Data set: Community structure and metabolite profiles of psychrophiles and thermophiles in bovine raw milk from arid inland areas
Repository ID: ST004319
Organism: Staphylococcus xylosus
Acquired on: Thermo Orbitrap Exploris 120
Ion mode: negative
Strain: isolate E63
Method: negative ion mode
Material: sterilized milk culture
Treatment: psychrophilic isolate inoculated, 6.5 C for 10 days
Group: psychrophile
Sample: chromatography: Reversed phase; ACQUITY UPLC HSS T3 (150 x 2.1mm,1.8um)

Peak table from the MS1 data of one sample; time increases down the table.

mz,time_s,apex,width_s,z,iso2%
201.1136,308,1.3e4,4,-,-
142.9294,308,1.3e4,11,-,-
554.9986,308,2.9e4,22,-,-
779.1482,308,2.1e4,4,-,-
277.1817,308,1.4e4,3,-,-
333.2081,308,1.8e4,6,-,-
195.1395,309,1.4e5,3,1,-
195.0457,309,3.8e4,2,-,-
218.8530,309,2.4e4,45,-,-
563.0637,309,5.5e4,2,1,-
317.1404,309,4.6e4,2,-,-
259.1670,309,4.3e4,3,-,-
623.4044,309,3.8e4,4,-,-
208.0773,309,2.0e4,3,-,-
168.1398,309,1.9e4,2,-,-
183.0052,309,1.4e4,25,-,-
183.1031,309,1.4e4,18,-,-
185.0096,309,1.3e4,16,-,-
230.9866,309,1.3e4,2,-,-
381.1746,309,7.8e4,40,-,-
285.2078,309,3.5e4,4,-,-
636.4217,309,1.6e4,21,-,-
274.9695,309,1.4e4,8,-,-
312.9642,309,1.4e4,17,-,-
119.9474,309,1.3e4,3,-,-
675.3407,310,4.1e4,3,1,-
747.2715,310,2.1e4,2,1,-
223.0289,310,1.9e4,3,-,-
665.3112,310,1.8e4,3,-,-
579.0952,311,4.2e4,2,1,-
554.1805,311,2.3e4,13,-,-
427.0468,311,2.1e4,1,-,-
212.0570,311,2.1e4,2,-,-
677.2701,311,2.0e4,2,-,-
533.0527,311,1.7e4,5,-,-
558.3310,311,6.2e4,2,1,-
604.3371,311,4.3e4,3,1,-
676.2674,311,2.4e4,2,-,-
516.8785,311,2.4e4,2,-,-
239.9134,311,1.7e4,32,-,-
180.0308,311,1.7e4,3,-,-
382.9887,311,1.6e4,13,-,-
425.1981,311,1.3e4,7,-,-
343.2495,311,4.1e4,3,-,-
118.9331,311,3.2e4,29,-,-
594.3084,311,2.6e4,2,-,-
518.8752,311,1.9e4,2,-,-
327.0915,311,1.6e4,2,-,-
246.0566,311,1.4e4,3,-,-
226.9665,311,1.3e4,5,-,-
721.1652,311,4.5e4,3,-,-
374.2556,311,2.2e4,4,-,-
506.8495,311,2.2e4,2,-,-
312.0959,311,1.5e4,6,-,-
211.0406,311,1.3e4,2,-,-
331.0619,312,2.2e4,2,-,-
638.4377,312,1.4e4,9,-,-
673.1475,312,7.7e4,2,1,-
531.0734,312,7.4e4,2,1,-
213.0562,312,1.3e4,4,-,-
821.0900,312,1.3e4,3,-,-
213.0960,312,8.3e4,2,-,-
907.1729,312,3.3e4,2,-,-
544.9680,312,3.2e4,2,-,-
773.0730,312,2.0e4,1,-,-
215.0333,312,1.7e4,16,-,-
288.0455,312,1.5e4,3,-,-
144.0670,312,1.4e4,6,-,-
197.0221,312,1.4e4,6,-,-
689.0746,313,2.4e4,5,1,-
236.9797,313,1.5e4,6,-,-
201.1136,313,1.3e4,2,-,-
241.1815,313,2.2e4,8,-,-
411.3853,313,1.4e4,4,-,-
255.9686,313,2.0e4,55,-,-
194.9178,313,2.0e4,4,-,-
154.9990,313,1.5e4,20,-,-
387.9708,313,1.4e4,11,-,-
130.0514,313,1.4e4,6,-,-
258.0238,313,1.4e4,18,-,-
197.9103,313,1.3e4,6,-,-
460.2716,313,2.5e4,6,-,-
407.2478,313,2.2e4,18,-,-
687.3875,313,2.0e4,2,-,-
429.1987,313,1.3e4,3,-,-
141.0197,314,1.4e4,12,-,-
299.0992,314,1.4e4,11,-,-
211.0989,314,1.4e4,7,-,-
843.1604,314,2.5e4,3,-,-
309.1554,314,1.4e4,3,-,-
555.9991,314,1.4e4,23,-,-
451.2936,314,4.0e4,3,-,-
532.3000,314,3.6e4,3,-,-
571.1147,314,2.5e4,4,-,-
307.1922,314,2.1e4,5,-,-
345.1332,314,1.5e4,2,-,-
505.2813,315,1.4e5,3,1,33
321.2208,315,9.6e4,2,1,-
487.2706,315,6.7e4,3,1,31
515.3101,315,5.1e4,3,1,-
